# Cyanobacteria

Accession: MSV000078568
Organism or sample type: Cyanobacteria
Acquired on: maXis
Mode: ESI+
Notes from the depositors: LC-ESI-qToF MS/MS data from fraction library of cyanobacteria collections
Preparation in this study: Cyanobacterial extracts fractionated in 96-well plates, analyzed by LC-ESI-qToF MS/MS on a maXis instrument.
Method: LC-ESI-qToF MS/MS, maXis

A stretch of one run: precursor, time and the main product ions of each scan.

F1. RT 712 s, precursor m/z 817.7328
mz = np.array([150.1359, 158.9646, 163.1502, 203.0581, 228.9480, 241.0567, 243.9415, 259.0772, 270.9818, 271.9808, 281.0656, 297.2072, 300.9511, 303.2053, 312.2602, 322.2579, 385.2361, 399.2013, 455.3419, 495.2939, 496.2977, 497.3068, 512.9145, 515.9156, 522.6157, 544.9209, 600.2549, 698.4811, 743.9451, 749.5215, 750.5220, 751.5302, 771.5021, 781.5964, 815.5156, 815.6392])
intensity = np.array([4, 7, 4, 5, 3, 3, 4, 4, 3, 3, 5, 3, 3, 3, 3, 3, 3, 3, 3, 27, 10, 4, 3, 3, 3, 3, 4, 3, 3, 100, 63, 18, 3, 3, 34, 3])

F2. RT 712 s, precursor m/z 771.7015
mz = np.array([158.9631, 173.1579, 175.9524, 225.0239, 226.9502, 233.1096, 259.0804, 265.9605, 268.8756, 329.0948, 362.9277, 388.8571, 401.9508, 430.9146, 441.3168, 465.3315, 469.9328, 494.5555, 498.8974, 499.8972, 518.3047, 547.4739, 566.8893, 583.5156, 588.2403, 634.8804, 688.4313, 702.8695, 703.8660, 708.4767, 709.1389, 749.4797, 767.5988, 768.4839, 769.4613, 769.5496])
intensity = np.array([27, 16, 13, 15, 100, 14, 14, 14, 14, 16, 14, 15, 17, 43, 13, 13, 13, 25, 47, 31, 16, 13, 30, 16, 15, 30, 13, 17, 14, 15, 14, 16, 18, 13, 14, 14])

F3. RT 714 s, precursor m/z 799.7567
mz = np.array([115.0389, 129.9888, 136.1119, 147.0773, 149.0991, 158.9658, 203.0542, 226.9529, 239.2401, 243.0831, 257.3029, 298.1893, 313.2788, 316.2958, 355.2413, 362.9275, 363.9383, 383.2939, 430.9148, 475.3274, 477.3626, 494.5637, 497.3101, 498.3134, 498.9006, 499.3028, 543.2944, 544.2963, 562.2380, 634.8853, 637.4840, 638.4788, 669.5747, 706.8152, 797.4144, 797.6141])
intensity = np.array([4, 3, 3, 3, 3, 4, 4, 8, 7, 3, 3, 4, 10, 4, 4, 5, 3, 3, 6, 7, 3, 5, 100, 16, 6, 7, 20, 14, 3, 6, 3, 4, 3, 4, 4, 3])

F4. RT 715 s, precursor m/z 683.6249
mz = np.array([126.0601, 138.1040, 150.1286, 171.0567, 226.9506, 242.9357, 294.9341, 317.3335, 362.9240, 362.9861, 374.2017, 407.2806, 419.2173, 447.9084, 463.3424, 463.8999, 480.8992, 485.2769, 494.5831, 495.2619, 496.3014, 522.6038, 548.9684, 613.3474, 614.3527, 617.3896, 617.5132, 641.5759, 650.9186, 651.8885, 669.3997, 680.4515, 681.3082, 681.3630, 681.5160, 681.5876])
intensity = np.array([53, 62, 51, 52, 100, 80, 43, 56, 91, 54, 46, 44, 57, 57, 46, 51, 51, 53, 44, 89, 70, 46, 36, 93, 64, 52, 60, 56, 57, 46, 59, 57, 49, 46, 44, 59])

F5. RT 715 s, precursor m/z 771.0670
mz = np.array([108.0816, 158.0167, 158.9650, 199.0998, 226.9509, 227.9535, 243.1560, 276.1480, 296.1930, 323.1804, 362.9228, 363.9839, 430.9166, 437.8920, 442.3093, 447.8916, 455.4059, 469.9316, 494.5705, 498.9055, 499.9026, 553.3890, 566.8840, 600.8795, 601.3966, 634.8778, 635.0256, 635.8834, 636.8873, 700.7184, 702.4049, 702.8712, 728.9125, 750.6191, 767.5370, 767.6389])
intensity = np.array([12, 12, 32, 12, 100, 13, 12, 11, 12, 12, 25, 11, 23, 13, 11, 11, 14, 12, 16, 22, 13, 12, 46, 19, 12, 33, 14, 14, 12, 13, 13, 14, 12, 12, 24, 13])

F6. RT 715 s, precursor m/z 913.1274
mz = np.array([218.9261, 226.9510, 257.0987, 362.9293, 371.1710, 424.9235, 430.9208, 480.5167, 480.5807, 484.3525, 494.5675, 495.5700, 496.5701, 522.5947, 523.5978, 531.4702, 537.2249, 539.2508, 555.2426, 587.2518, 589.2855, 624.4202, 630.4709, 631.2607, 633.2675, 669.1783, 706.4185, 713.6399, 819.2726, 838.6014, 855.8721, 908.7286, 909.5673, 909.8806, 910.4329, 910.5513])
intensity = np.array([9, 28, 8, 20, 8, 9, 9, 9, 9, 9, 100, 70, 10, 20, 11, 9, 15, 10, 9, 13, 9, 9, 9, 10, 9, 9, 9, 9, 9, 9, 10, 10, 22, 9, 12, 18])

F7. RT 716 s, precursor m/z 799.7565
mz = np.array([103.0398, 113.0667, 121.1008, 155.0887, 157.0976, 158.9649, 226.9535, 239.2339, 313.2713, 314.2765, 326.2059, 359.2775, 362.9266, 430.9160, 475.3324, 480.8548, 494.5654, 497.3107, 498.3089, 498.8984, 499.3134, 508.0049, 529.9475, 540.2438, 543.2967, 544.2981, 545.3026, 553.2758, 630.4899, 634.8863, 637.4726, 656.3505, 702.8732, 753.4882, 797.6679, 797.8281])
intensity = np.array([5, 5, 5, 6, 5, 5, 14, 11, 9, 7, 5, 5, 12, 11, 6, 5, 9, 100, 27, 8, 11, 5, 6, 5, 45, 13, 7, 5, 5, 7, 6, 5, 7, 5, 5, 5])

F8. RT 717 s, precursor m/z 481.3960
mz = np.array([95.0877, 127.0314, 209.0734, 217.0779, 217.1042, 226.9487, 228.2329, 242.2518, 243.9420, 256.2596, 256.3076, 270.3194, 283.3258, 298.6804, 302.7901, 315.1568, 344.3151, 348.2511, 411.3135, 416.2033, 441.3003, 442.3050, 443.3000, 466.4993, 478.3059, 479.2326, 479.3574])
intensity = np.array([25, 19, 19, 17, 19, 20, 26, 18, 15, 20, 18, 21, 21, 21, 30, 18, 28, 22, 22, 18, 100, 53, 33, 17, 18, 16, 22])

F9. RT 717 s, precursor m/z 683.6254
mz = np.array([136.1071, 158.9646, 184.1134, 226.9501, 230.1119, 233.2218, 250.1429, 263.2798, 265.9637, 283.2655, 284.2812, 287.1433, 287.9497, 306.1544, 339.2351, 369.0879, 379.9156, 383.3245, 384.3459, 389.2257, 409.1333, 427.3627, 441.2412, 469.9136, 474.9434, 494.5724, 509.3737, 543.3655, 552.3401, 557.2941, 600.2427, 612.3756, 613.3427, 645.5475, 650.4302, 679.5580])
intensity = np.array([65, 79, 66, 100, 65, 56, 62, 75, 53, 51, 52, 75, 62, 57, 52, 49, 51, 56, 49, 51, 68, 60, 65, 51, 49, 52, 51, 49, 61, 55, 55, 53, 99, 55, 55, 56])

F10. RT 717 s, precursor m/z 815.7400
mz = np.array([138.8648, 226.9537, 229.1436, 251.1698, 294.9438, 305.1490, 336.9338, 352.8520, 363.9263, 370.2050, 380.9324, 429.2693, 469.2668, 470.2650, 515.8845, 521.3062, 522.5908, 523.2719, 544.9436, 548.9549, 567.7369, 596.8953, 610.9190, 713.3889, 737.5374, 739.4948, 749.0215, 749.5197, 750.5327, 751.5500, 771.5006, 777.3515, 802.2631, 811.5419, 812.5815, 813.6993])
intensity = np.array([22, 48, 19, 24, 44, 24, 27, 23, 20, 22, 20, 27, 21, 21, 46, 26, 18, 19, 22, 24, 21, 20, 21, 25, 26, 27, 19, 100, 46, 39, 22, 21, 23, 25, 44, 21])

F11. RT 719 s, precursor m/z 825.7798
mz = np.array([116.8900, 127.0425, 128.9583, 129.9862, 135.0043, 150.1454, 159.0612, 159.1113, 185.0348, 226.9521, 265.2502, 339.2894, 352.8107, 363.3001, 379.2679, 385.8607, 403.2501, 428.2391, 430.9093, 435.1929, 469.9286, 501.3588, 515.9240, 523.3257, 524.3207, 526.3723, 543.2947, 545.3040, 556.8635, 567.9317, 805.5574, 809.8722, 811.7198, 821.6146, 822.5912, 823.4223])
intensity = np.array([20, 10, 12, 10, 11, 11, 19, 10, 11, 19, 13, 19, 12, 11, 11, 11, 14, 14, 18, 11, 15, 19, 15, 100, 67, 11, 32, 16, 12, 11, 12, 11, 10, 14, 11, 12])

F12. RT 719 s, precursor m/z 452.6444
mz = np.array([151.0587, 197.9751, 199.0882, 214.2492, 219.1436, 247.0462, 256.3043, 286.8061, 301.7832, 329.1701, 398.3106, 413.2647, 414.3536])
intensity = np.array([67, 98, 87, 81, 67, 94, 83, 76, 70, 76, 100, 76, 69])

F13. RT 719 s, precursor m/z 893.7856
mz = np.array([151.1320, 217.0455, 226.9509, 265.9732, 269.9955, 317.2194, 352.8851, 362.1632, 377.2054, 435.1639, 455.2945, 494.5715, 495.5722, 517.2762, 519.3690, 523.3170, 524.8562, 532.2308, 543.2874, 544.3149, 563.3225, 566.8819, 569.3552, 571.4604, 621.2159, 760.8168, 825.5494, 826.2911, 826.5510, 827.5535, 827.9449, 828.3171, 828.5789, 848.5363, 854.1190, 889.6471])
intensity = np.array([9, 7, 13, 7, 9, 7, 7, 7, 6, 7, 7, 19, 7, 7, 7, 36, 7, 8, 8, 7, 9, 8, 9, 7, 7, 8, 100, 7, 80, 18, 7, 7, 13, 8, 7, 8])

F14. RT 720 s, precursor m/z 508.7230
mz = np.array([113.1325, 149.0239, 162.0087, 215.9949, 226.9506, 237.1416, 254.2874, 255.2897, 256.2983, 257.2979, 265.9636, 268.9709, 270.3126, 281.3037, 282.3091, 309.1985, 329.1637, 370.9219, 372.1569, 381.8113, 437.2352, 438.2557, 439.2798, 441.2964, 469.3339, 471.0990, 477.7845, 503.3167, 505.3096, 505.3545, 505.5432, 505.8241, 505.8778, 506.5605, 507.2225])
intensity = np.array([34, 25, 31, 28, 53, 25, 27, 33, 100, 28, 26, 32, 40, 29, 30, 35, 26, 31, 29, 32, 26, 48, 25, 75, 54, 55, 25, 26, 36, 25, 64, 27, 25, 82, 49])

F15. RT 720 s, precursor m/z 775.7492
mz = np.array([128.0586, 144.1050, 158.9650, 185.0383, 226.9520, 257.0970, 265.9627, 323.0302, 337.2667, 362.9278, 430.9155, 432.9430, 437.1804, 473.3369, 480.3322, 481.6720, 489.7583, 494.5702, 495.2921, 495.5810, 497.2919, 502.9507, 521.3062, 521.3720, 523.3275, 531.7916, 569.9265, 604.3574, 625.3405, 765.2454, 771.4835, 772.4958, 772.8358, 773.4977, 773.8674, 774.0888])
intensity = np.array([28, 32, 48, 27, 69, 36, 32, 29, 29, 43, 45, 26, 46, 30, 31, 30, 31, 38, 100, 31, 48, 28, 87, 30, 35, 36, 29, 36, 26, 28, 34, 94, 34, 57, 35, 32])

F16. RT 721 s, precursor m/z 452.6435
mz = np.array([127.0361, 228.2725, 242.2881, 252.8690, 267.1526, 312.3765, 315.1468, 329.1457, 336.8943, 351.1429, 371.1707, 379.1993, 393.2090, 393.3395, 413.2613, 440.8659, 443.0369, 450.2852])
intensity = np.array([70, 81, 67, 78, 78, 98, 83, 100, 65, 67, 70, 68, 70, 68, 80, 93, 94, 56])

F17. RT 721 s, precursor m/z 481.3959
mz = np.array([144.0811, 190.0082, 226.9535, 256.2586, 256.3049, 257.2679, 284.2951, 305.1879, 343.1334, 351.0982, 359.1335, 379.1487, 396.0988, 425.3791, 438.4661, 440.5192, 441.2992, 441.4427, 442.2913, 442.3020, 443.2924, 445.0915, 448.3213, 448.7554, 464.5143, 465.4865, 466.5260, 478.2809, 479.2382, 479.3864])
intensity = np.array([20, 20, 22, 29, 15, 19, 15, 20, 12, 17, 15, 21, 15, 17, 16, 18, 100, 20, 12, 13, 14, 14, 17, 16, 11, 14, 16, 15, 18, 14])

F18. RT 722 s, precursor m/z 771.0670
mz = np.array([135.0252, 158.9648, 226.9514, 227.9531, 241.0536, 265.9598, 267.9693, 268.9636, 294.9315, 294.9817, 300.9787, 311.2584, 317.1348, 353.3122, 362.9279, 388.1982, 430.9093, 437.2631, 495.2776, 498.9015, 501.3138, 566.8851, 567.9208, 570.8572, 574.5285, 622.4677, 634.8823, 635.8645, 635.9143, 702.8629, 708.5508, 767.3597, 767.4837, 767.5552, 768.5673, 769.4633])
intensity = np.array([9, 12, 100, 9, 11, 15, 9, 8, 14, 9, 10, 20, 9, 9, 38, 9, 20, 8, 10, 53, 9, 31, 9, 10, 9, 8, 11, 9, 11, 19, 10, 8, 15, 9, 8, 8])

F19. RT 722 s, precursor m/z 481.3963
mz = np.array([139.0338, 150.1285, 158.9635, 166.0912, 216.9198, 226.9615, 272.9891, 273.2621, 280.3164, 293.1664, 301.0823, 353.1738, 413.2491, 433.3400, 436.4937, 439.2751, 441.2541, 441.3011, 442.2968, 445.8217, 465.2285, 478.3252, 479.2430, 479.2841, 479.4991])
intensity = np.array([14, 17, 26, 21, 16, 13, 20, 22, 15, 19, 16, 17, 15, 15, 15, 14, 15, 100, 32, 15, 19, 11, 15, 23, 14])

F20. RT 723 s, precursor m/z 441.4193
mz = np.array([238.0629, 241.1738, 249.9256, 265.2139, 275.1140, 286.3042, 312.1261, 337.1303, 371.1605, 371.1970, 372.2251, 377.0972, 438.2276, 438.5057, 438.8784, 439.2477, 439.5045])
intensity = np.array([32, 35, 41, 37, 34, 33, 38, 31, 57, 38, 41, 32, 36, 94, 30, 100, 76])

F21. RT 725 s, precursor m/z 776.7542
mz = np.array([158.9673, 183.0613, 185.0508, 217.0976, 226.9526, 237.2247, 294.9359, 300.9739, 303.2080, 333.9407, 347.2220, 362.9259, 366.1566, 376.0341, 379.9258, 415.2397, 430.9072, 493.2681, 494.5661, 495.2949, 521.3067, 523.3126, 524.3400, 545.4620, 569.9042, 612.0829, 640.1168, 705.4103, 711.3098, 746.0756, 772.4802, 773.0883, 774.3502, 774.5441, 774.6050, 774.8727])
intensity = np.array([39, 33, 32, 42, 100, 33, 38, 42, 32, 31, 36, 49, 38, 33, 39, 32, 32, 49, 52, 55, 55, 52, 36, 35, 32, 31, 32, 42, 42, 33, 67, 39, 54, 35, 38, 34])

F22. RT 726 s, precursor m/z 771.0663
mz = np.array([113.0407, 129.9878, 158.9612, 175.9539, 226.9483, 253.0798, 265.9583, 294.9331, 362.9271, 363.2527, 371.1529, 381.2953, 430.9154, 455.3175, 469.9238, 493.3013, 494.5728, 498.9006, 499.9015, 503.0718, 508.5447, 522.5954, 566.8864, 574.4723, 601.2786, 632.9267, 634.8797, 635.8700, 635.8883, 636.4006, 702.8602, 706.4608, 707.5088, 766.5286, 767.5392, 769.4612])
intensity = np.array([11, 20, 18, 11, 100, 12, 28, 31, 31, 10, 10, 11, 46, 11, 12, 12, 9, 36, 22, 10, 9, 11, 57, 9, 11, 9, 46, 18, 11, 11, 33, 11, 12, 9, 9, 17])

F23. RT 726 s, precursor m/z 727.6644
mz = np.array([145.9610, 158.9599, 226.9487, 253.8781, 261.1260, 294.9387, 303.1935, 304.9944, 329.2406, 331.1859, 362.9266, 375.1541, 415.2551, 430.9007, 450.2692, 451.3183, 476.8462, 524.5942, 526.1312, 554.9003, 566.8727, 568.8822, 629.2178, 637.3044, 657.5401, 658.5201, 679.4555, 685.4327, 686.4303, 712.8959, 725.0162, 725.4482, 725.5635, 725.6774, 725.8107, 726.0090])
intensity = np.array([29, 35, 66, 31, 27, 40, 29, 27, 30, 33, 50, 31, 38, 32, 100, 36, 29, 28, 31, 37, 27, 27, 33, 40, 30, 31, 29, 78, 52, 28, 38, 49, 29, 29, 40, 37])

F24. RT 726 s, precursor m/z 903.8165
mz = np.array([148.0018, 158.9610, 226.9494, 265.9616, 271.9855, 283.2639, 292.9635, 294.9358, 344.9817, 354.1556, 362.9241, 388.8702, 405.3083, 408.4671, 430.9080, 431.9135, 470.2732, 494.5572, 495.5716, 498.9060, 505.2029, 535.2114, 566.8849, 613.2470, 617.5036, 623.2625, 625.2671, 629.2527, 634.8645, 652.6815, 699.8233, 703.8672, 735.4648, 769.4506, 770.8497, 771.5439])
intensity = np.array([8, 22, 100, 9, 8, 8, 8, 9, 10, 9, 30, 9, 8, 10, 31, 8, 8, 10, 8, 9, 8, 7, 15, 10, 7, 9, 8, 8, 20, 9, 8, 10, 8, 8, 10, 9])

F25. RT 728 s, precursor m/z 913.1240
mz = np.array([130.1537, 158.9653, 189.0484, 193.0113, 226.9448, 227.9635, 234.2247, 281.3287, 317.9240, 333.0540, 370.2073, 386.8450, 401.9283, 406.9572, 431.2901, 444.1533, 444.4762, 455.2887, 493.3773, 494.3856, 494.5649, 495.2752, 495.5663, 496.5700, 504.9310, 522.5950, 547.3290, 556.2355, 559.2853, 587.2630, 702.9073, 775.5358, 776.5536, 841.3937, 908.8595, 909.6628])
intensity = np.array([9, 10, 11, 9, 36, 10, 9, 9, 10, 10, 10, 9, 13, 11, 9, 10, 9, 10, 10, 10, 100, 9, 51, 20, 10, 15, 9, 9, 9, 9, 9, 20, 11, 12, 12, 10])

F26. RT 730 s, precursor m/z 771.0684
mz = np.array([90.9745, 108.0824, 122.1030, 158.9632, 201.0771, 226.9497, 227.9533, 257.0778, 265.9601, 270.9863, 294.9349, 313.2633, 362.9253, 372.9800, 430.9129, 431.9159, 494.5636, 497.3046, 498.9018, 500.9589, 519.2880, 521.3061, 537.9357, 549.7682, 566.8865, 591.4918, 596.7901, 610.8912, 612.0819, 634.8770, 702.8713, 703.4522, 708.2181, 768.2262, 768.6238, 769.4921])
intensity = np.array([7, 7, 8, 15, 6, 100, 10, 7, 9, 6, 9, 7, 22, 6, 27, 7, 9, 13, 21, 12, 10, 14, 7, 7, 18, 8, 7, 6, 8, 31, 10, 11, 6, 7, 10, 11])

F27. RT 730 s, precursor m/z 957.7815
mz = np.array([150.1471, 158.9649, 209.0451, 226.9510, 265.9548, 274.8877, 294.9497, 313.3280, 337.1403, 362.9344, 383.1744, 393.1512, 401.9492, 441.2890, 469.9216, 475.2128, 494.5615, 498.9079, 505.2523, 521.2625, 522.5910, 524.8269, 533.2389, 548.2378, 549.2483, 592.8302, 690.8746, 701.4986, 719.8676, 740.9471, 742.6109, 778.5517, 790.5879, 799.7584, 953.7739, 955.9628])
intensity = np.array([34, 44, 26, 90, 33, 33, 27, 26, 29, 68, 38, 28, 38, 44, 30, 76, 28, 38, 28, 60, 51, 27, 29, 100, 67, 26, 29, 27, 28, 30, 31, 34, 28, 29, 30, 36])

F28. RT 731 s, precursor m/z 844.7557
mz = np.array([128.9487, 150.0935, 158.9658, 188.9770, 226.9524, 233.0808, 241.0737, 242.9248, 262.0788, 279.0851, 297.0995, 299.0591, 313.2696, 362.9154, 362.9495, 421.2249, 444.8658, 445.0044, 465.2900, 475.2748, 495.5732, 497.3031, 519.2870, 521.2990, 535.6490, 645.3874, 775.5243, 776.5335, 777.5349, 777.5962, 797.5062, 809.5399, 827.5345, 840.7809, 841.6465, 842.6871])
intensity = np.array([6, 7, 8, 7, 12, 13, 6, 15, 7, 6, 10, 7, 7, 12, 6, 6, 6, 6, 6, 6, 8, 10, 10, 6, 6, 8, 100, 39, 21, 6, 12, 8, 6, 12, 6, 10])

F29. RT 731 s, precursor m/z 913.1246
mz = np.array([200.9483, 217.9365, 226.9488, 240.8977, 265.9585, 279.0868, 304.9667, 310.9271, 351.1404, 358.9085, 362.9197, 364.9348, 405.3046, 418.2368, 430.9037, 436.9776, 469.9197, 480.5468, 494.5656, 495.5648, 496.5724, 497.2947, 497.3394, 507.3676, 519.2869, 522.5936, 582.2213, 622.9152, 739.1392, 775.5337, 776.5331, 777.5453, 846.6530, 909.6465, 910.5046, 910.9370])
intensity = np.array([9, 10, 24, 10, 9, 9, 8, 8, 9, 8, 9, 9, 8, 8, 9, 9, 9, 8, 100, 66, 13, 9, 8, 12, 14, 15, 9, 8, 8, 65, 42, 10, 8, 12, 8, 9])

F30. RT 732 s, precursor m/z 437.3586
mz = np.array([214.0738, 227.1201, 248.0880, 261.1330, 265.9654, 308.9903, 321.8672, 371.1512, 371.2008, 372.1472, 375.2012, 379.9064, 393.2150, 399.1955, 431.8482, 435.1858, 435.2903])
intensity = np.array([50, 58, 44, 43, 48, 58, 57, 73, 46, 100, 43, 48, 46, 51, 53, 50, 40])

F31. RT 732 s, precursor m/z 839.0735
mz = np.array([129.9881, 146.9124, 158.9607, 173.1310, 216.9217, 226.9512, 227.9672, 294.9325, 353.2096, 362.9246, 423.9416, 430.9073, 432.9033, 444.4638, 467.2242, 493.2714, 494.5485, 497.3032, 498.7843, 500.9062, 519.2741, 522.5946, 537.2999, 537.9088, 566.8904, 605.8989, 702.8718, 703.8713, 704.8872, 764.7844, 770.8367, 775.5308, 776.5484, 797.5059, 835.4676, 837.5279])
intensity = np.array([12, 10, 14, 12, 8, 100, 12, 8, 9, 32, 8, 9, 9, 8, 8, 9, 11, 14, 10, 8, 9, 11, 9, 16, 26, 8, 46, 10, 8, 9, 19, 75, 15, 8, 10, 8])

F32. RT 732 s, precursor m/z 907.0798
mz = np.array([133.0848, 226.9495, 227.9511, 249.1673, 265.9632, 294.9277, 295.9449, 313.2687, 341.0284, 359.0146, 362.9272, 395.2140, 430.9143, 436.8660, 485.2875, 494.5670, 498.9020, 499.1087, 519.2722, 520.2929, 537.9227, 566.8937, 610.2825, 634.8724, 653.8527, 684.4504, 702.8642, 770.8520, 775.5232, 776.5400, 803.5828, 837.5103, 850.2304, 903.5732, 904.5576, 905.5612])
intensity = np.array([9, 100, 10, 8, 10, 13, 9, 8, 10, 8, 36, 9, 33, 8, 8, 46, 10, 8, 8, 9, 8, 21, 9, 29, 9, 9, 27, 16, 49, 20, 8, 10, 9, 22, 11, 16])

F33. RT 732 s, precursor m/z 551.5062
mz = np.array([162.9767, 173.0760, 179.0959, 215.0181, 219.8298, 226.2453, 240.2685, 254.2841, 255.2915, 264.2677, 268.2922, 271.0288, 282.2908, 289.1553, 294.3690, 298.3390, 311.3206, 325.1598, 410.4005, 427.2583, 459.7766, 469.6531, 481.2594, 482.2615, 492.5558, 503.2339, 508.5458, 509.0800, 518.8461, 520.5743, 534.5131, 535.5670, 548.3843, 548.6100, 549.2047])
intensity = np.array([37, 36, 29, 25, 26, 30, 38, 47, 42, 28, 37, 33, 25, 28, 25, 26, 32, 27, 31, 27, 24, 29, 100, 37, 34, 24, 37, 32, 27, 27, 26, 25, 27, 37, 52])

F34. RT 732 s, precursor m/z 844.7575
mz = np.array([129.0596, 158.9703, 197.9745, 203.0403, 215.1231, 226.9493, 228.9603, 235.0965, 239.0979, 243.9436, 256.9601, 258.2695, 279.0863, 280.0862, 298.0950, 299.0611, 321.1750, 365.8406, 441.2979, 456.8289, 462.2741, 465.3594, 494.5612, 495.8069, 497.3044, 511.9888, 517.1750, 548.2585, 643.1157, 673.4693, 708.8920, 733.4744, 775.5281, 776.5330, 778.5397, 797.5067])
intensity = np.array([11, 10, 11, 9, 10, 14, 13, 9, 13, 12, 9, 11, 11, 11, 12, 10, 12, 11, 10, 9, 13, 9, 10, 9, 22, 11, 15, 9, 9, 9, 10, 12, 100, 57, 14, 13])

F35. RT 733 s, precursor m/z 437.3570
mz = np.array([184.8860, 263.9576, 299.0443, 371.1629, 377.1931, 402.2470, 406.2115, 434.2880, 434.7689, 435.2199, 435.2648, 435.2778])
intensity = np.array([34, 48, 56, 32, 50, 56, 37, 100, 35, 64, 35, 22])

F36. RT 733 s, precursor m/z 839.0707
mz = np.array([158.9598, 189.0794, 218.9253, 226.9500, 294.9454, 305.2596, 343.9305, 362.9198, 364.9549, 396.9490, 430.9113, 432.9121, 455.3234, 490.9591, 491.9207, 498.8948, 502.3196, 519.2827, 522.5895, 549.4992, 566.8979, 570.9030, 634.8802, 702.8654, 703.8478, 725.8560, 762.8002, 770.8420, 770.9332, 771.8691, 772.4999, 775.5306, 776.5413, 834.8569, 836.5480, 837.4661])
intensity = np.array([11, 6, 7, 100, 8, 7, 6, 14, 7, 10, 17, 6, 6, 7, 9, 12, 10, 7, 6, 7, 22, 7, 7, 30, 7, 7, 7, 9, 6, 7, 9, 22, 14, 7, 9, 7])

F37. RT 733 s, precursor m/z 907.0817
mz = np.array([156.1333, 158.9734, 219.1344, 226.9498, 259.1500, 294.9380, 297.1205, 299.0753, 320.8582, 321.8748, 362.9229, 363.9330, 368.9494, 369.2744, 392.9156, 401.1185, 430.7992, 430.9116, 494.5663, 498.8978, 566.8818, 567.0016, 625.3677, 634.8694, 702.8550, 737.4990, 750.7797, 760.6255, 770.8550, 771.8395, 775.5358, 776.5386, 802.5317, 805.1945, 900.4782, 904.5679])
intensity = np.array([8, 17, 9, 100, 8, 21, 9, 8, 8, 9, 20, 9, 10, 8, 12, 12, 9, 16, 22, 9, 21, 8, 8, 10, 22, 10, 9, 8, 24, 8, 15, 14, 8, 9, 10, 15])

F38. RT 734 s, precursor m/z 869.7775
mz = np.array([108.0806, 160.9738, 164.1603, 226.9499, 243.2078, 243.9451, 265.9606, 275.1426, 282.9736, 294.9366, 305.9553, 352.9073, 362.9333, 363.9317, 379.9069, 393.0300, 430.9053, 438.4984, 451.2734, 455.3143, 458.8329, 494.5596, 495.5671, 498.8939, 521.2971, 523.3329, 566.8865, 596.8842, 692.9000, 703.8795, 801.5441, 802.5520, 803.5532, 839.0303, 851.5026, 868.0606])
intensity = np.array([8, 8, 8, 49, 8, 8, 13, 9, 12, 15, 11, 8, 22, 16, 9, 10, 15, 8, 8, 16, 8, 17, 12, 15, 9, 27, 13, 9, 8, 8, 100, 36, 9, 8, 10, 8])

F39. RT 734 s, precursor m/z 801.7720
mz = np.array([91.0377, 109.0970, 129.9909, 135.0668, 158.9625, 160.0944, 185.0489, 226.9498, 227.0011, 243.0751, 244.9182, 247.2386, 248.2489, 294.9372, 335.2586, 344.2599, 362.8114, 362.9258, 367.3051, 430.9147, 449.1511, 498.3332, 498.8995, 519.2929, 521.3041, 522.6055, 523.3351, 524.3238, 525.3452, 529.8746, 547.3294, 566.8992, 666.8068, 738.5189, 798.6550, 799.4793])
intensity = np.array([14, 15, 15, 13, 54, 16, 14, 83, 12, 13, 13, 14, 13, 16, 13, 13, 12, 43, 15, 31, 13, 13, 20, 100, 13, 15, 54, 36, 13, 13, 13, 14, 13, 19, 13, 31])

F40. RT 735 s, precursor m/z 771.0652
mz = np.array([109.0824, 121.0987, 129.9886, 226.9498, 227.9542, 292.9586, 294.9411, 298.9832, 326.0659, 345.0098, 362.9298, 363.9253, 378.8926, 388.2020, 416.8081, 430.9141, 441.2791, 460.8653, 494.5617, 495.5867, 497.2963, 498.8991, 500.8994, 566.8788, 591.4924, 605.8913, 634.8764, 635.8777, 640.9202, 688.3214, 702.8709, 703.8640, 767.4674, 767.9384, 768.6379, 769.4277])
intensity = np.array([7, 7, 9, 100, 15, 7, 8, 10, 7, 8, 19, 10, 7, 7, 9, 29, 7, 7, 8, 7, 8, 33, 7, 32, 7, 12, 30, 7, 7, 7, 31, 7, 8, 8, 10, 7])
